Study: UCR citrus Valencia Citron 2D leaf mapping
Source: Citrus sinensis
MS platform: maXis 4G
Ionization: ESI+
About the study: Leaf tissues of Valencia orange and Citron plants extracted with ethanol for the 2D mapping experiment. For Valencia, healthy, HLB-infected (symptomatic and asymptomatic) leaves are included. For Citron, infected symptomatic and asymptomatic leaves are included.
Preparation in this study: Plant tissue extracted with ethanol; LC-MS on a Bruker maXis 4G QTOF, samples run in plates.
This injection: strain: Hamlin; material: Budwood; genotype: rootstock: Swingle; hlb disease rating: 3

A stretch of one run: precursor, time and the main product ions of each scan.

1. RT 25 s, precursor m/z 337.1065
mass/charge,relative abundance [%]
186.9936,8
210.9168,8
251.0447,5
259.0749,7
259.1021,7
266.8022,13
271.9008,12
276.9049,5
294.9183,19
296.9061,11
308.9101,7
312.9202,13
317.9241,7
337.1078,100

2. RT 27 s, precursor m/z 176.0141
mass/charge,relative abundance [%]
106.9899,56
115.9412,17
125.0045,100
134.0598,32
134.9977,17
143.9965,23
150.0065,42
152.9922,18
154.9846,22
156.9607,19
157.9797,15
159.9680,20
170.9297,20
176.0177,34

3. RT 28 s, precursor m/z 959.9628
mass/charge,relative abundance [%]
175.9819,8
217.9885,5
247.9322,5
251.0712,7
256.9641,7
289.9457,5
338.1037,5
339.9073,5
339.9387,6
349.1287,5
364.9166,6
433.8879,5
451.4928,5
453.9630,9
471.9786,6
487.9011,6
507.5034,5
545.9717,6
636.7181,8
642.7388,10
677.9708,8
719.6887,6
725.6559,6
765.6714,6
767.9246,7
782.5906,5
789.9868,13
816.4545,6
841.0922,4
902.7917,5
922.0062,46
940.4621,5
940.9776,7
949.9976,6
957.9995,34
959.9650,100

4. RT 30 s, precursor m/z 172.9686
mass/charge,relative abundance [%]
84.9622,26
102.9715,29
124.9786,46
125.9615,29
125.9865,13
131.9956,12
138.9917,14
143.9826,30
148.9767,26
150.0146,100
156.9598,31
164.9653,26
169.9945,32

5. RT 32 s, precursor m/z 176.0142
mass/charge,relative abundance [%]
107.9937,55
123.1133,30
124.9975,35
129.0193,17
135.0266,24
138.9040,53
143.0685,39
148.9952,20
153.0661,48
156.9622,100
157.9718,21
158.0023,52
158.9671,32
171.0495,33

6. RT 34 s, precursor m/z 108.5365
mass/charge,relative abundance [%]
87.0044,67
95.0130,79
96.0093,100
105.0126,79

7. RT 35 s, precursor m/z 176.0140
mass/charge,relative abundance [%]
84.9557,19
125.0031,27
129.0529,22
135.9733,25
138.9523,25
150.0140,25
150.0416,19
152.0219,24
152.9512,27
156.9610,21
158.0016,94
158.1607,29
158.9673,24
167.0278,31
170.9704,26
176.0132,100

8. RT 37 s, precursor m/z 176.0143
mass/charge,relative abundance [%]
78.9985,20
82.0241,12
106.9919,16
115.9580,21
116.0470,29
125.0026,70
138.9286,22
150.0125,16
152.0060,16
156.9725,11
158.0033,61
176.0140,100

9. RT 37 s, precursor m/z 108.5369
mass/charge,relative abundance [%]
87.0026,27
95.0114,7
97.5145,11
98.5124,100
99.0131,10
100.5065,4

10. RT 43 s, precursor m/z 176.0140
mass/charge,relative abundance [%]
106.9929,25
116.9744,26
123.9497,44
132.0034,26
134.9458,32
138.9393,24
147.0309,44
148.9773,47
156.9642,92
158.0035,100
158.9671,31
163.9644,28
173.9722,35
176.0120,89

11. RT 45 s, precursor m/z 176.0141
mass/charge,relative abundance [%]
86.9597,50
125.0062,44
128.9506,28
133.9530,34
147.0511,30
152.0211,27
156.9604,55
158.0042,69
169.9888,31
176.0130,100

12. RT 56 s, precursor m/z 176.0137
mass/charge,relative abundance [%]
84.9543,41
106.9910,25
132.0003,30
140.9598,100
146.9976,41
148.9717,31
155.9615,43
156.9447,36
156.9713,34
158.0033,62
158.9731,66
163.0171,31
170.9673,41
176.0103,59

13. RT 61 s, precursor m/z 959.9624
mass/charge,relative abundance [%]
186.0302,12
245.9459,16
247.9320,8
299.9230,8
341.9217,9
357.9031,6
472.9455,10
489.7888,6
545.9484,5
559.9413,5
567.2527,8
588.7568,5
639.7045,8
670.7289,10
675.1702,13
677.9665,16
713.9604,8
722.6237,9
730.6632,8
767.9756,11
770.1040,8
775.2440,6
776.6441,5
789.9987,14
797.6582,8
812.1779,11
858.7071,9
901.9929,6
921.8968,5
922.0115,87
922.6387,7
923.0195,6
944.9888,8
957.9200,7
957.9961,45
959.9649,100

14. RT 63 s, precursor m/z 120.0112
mass/charge,relative abundance [%]
96.9943,22
108.5359,13
120.0131,100

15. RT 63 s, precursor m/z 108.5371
mass/charge,relative abundance [%]
87.0036,12
96.0122,10
98.5119,100
99.0135,9
100.8427,4

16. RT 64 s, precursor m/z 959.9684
mass/charge,relative abundance [%]
227.9247,10
232.9189,6
238.9545,9
289.9448,10
321.9272,10
340.9304,7
345.2305,7
433.9432,11
479.9436,13
545.9600,9
644.7748,8
672.5978,6
677.9571,7
700.6950,10
725.7563,9
764.5843,7
781.7327,10
789.9698,14
811.5962,9
822.6035,11
825.9531,7
846.5978,7
872.1275,8
876.7722,8
921.5366,14
921.9299,19
922.0062,86
922.3756,6
922.6180,7
923.7038,8
930.7737,8
940.9891,8
957.8646,10
957.9279,10
958.0112,17
959.9595,100

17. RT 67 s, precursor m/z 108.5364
mass/charge,relative abundance [%]
77.9984,33
87.0059,100
87.0342,34
96.0083,32

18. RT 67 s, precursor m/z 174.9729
mass/charge,relative abundance [%]
85.0335,18
125.0056,12
134.9750,9
134.9974,10
156.9575,5
158.0015,29
167.9577,10
174.9734,100

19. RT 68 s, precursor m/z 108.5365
mass/charge,relative abundance [%]
80.9913,11
87.0046,100
96.0020,24
107.0235,20

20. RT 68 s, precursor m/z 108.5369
mass/charge,relative abundance [%]
86.0059,34
87.0053,100
94.9927,21
96.0097,80

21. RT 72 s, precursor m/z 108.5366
mass/charge,relative abundance [%]
86.0052,42
87.0045,57
90.9418,25
96.0108,49
98.0158,21
105.0139,100

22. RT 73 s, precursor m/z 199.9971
mass/charge,relative abundance [%]
84.9578,12
106.9916,10
116.9319,7
117.9670,10
125.9833,7
128.9484,14
134.9421,9
140.0616,11
158.0028,48
158.9662,35
161.0408,7
174.9557,7
174.9846,14
175.9707,8
176.0171,39
176.9792,34
177.9726,6
185.0531,15
188.9763,7
192.9826,7
194.9922,17
197.0585,12
199.9963,100

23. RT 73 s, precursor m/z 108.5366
mass/charge,relative abundance [%]
87.0030,14
95.0311,6
96.0048,14
97.5161,6
98.5121,100

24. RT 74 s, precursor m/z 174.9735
mass/charge,relative abundance [%]
111.9843,4
133.0507,4
138.9870,3
142.9899,7
150.0145,7
151.0173,4
158.0001,11
158.0697,6
158.9666,4
174.9731,100

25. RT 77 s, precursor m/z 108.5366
mass/charge,relative abundance [%]
78.0071,25
87.0048,100
96.0089,14
105.0148,22

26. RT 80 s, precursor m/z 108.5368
mass/charge,relative abundance [%]
84.9610,22
87.0024,100
96.0078,50
99.0133,22
99.9474,11
107.0138,24

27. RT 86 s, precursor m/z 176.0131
mass/charge,relative abundance [%]
102.9679,66
106.9892,66
111.0428,66
148.9736,50
151.9411,69
158.0013,75
159.9681,81
170.9612,69
172.9631,100

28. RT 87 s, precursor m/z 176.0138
mass/charge,relative abundance [%]
84.9640,66
92.9482,53
106.9954,74
125.0068,49
132.0349,38
133.9303,43
134.0059,55
138.9007,51
150.0128,34
151.9375,34
156.9612,100
158.9803,34
170.0415,45
174.0671,43

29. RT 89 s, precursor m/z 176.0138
mass/charge,relative abundance [%]
104.0272,63
114.9723,23
121.0995,46
124.9972,98
126.8826,35
134.9872,35
140.9610,40
148.0094,44
152.0588,51
156.9636,49
158.0046,44
158.9653,32
172.9690,68
176.0113,100

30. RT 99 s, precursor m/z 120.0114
mass/charge,relative abundance [%]
78.9840,21
96.9925,28
108.0351,4
113.9631,8
120.0119,100
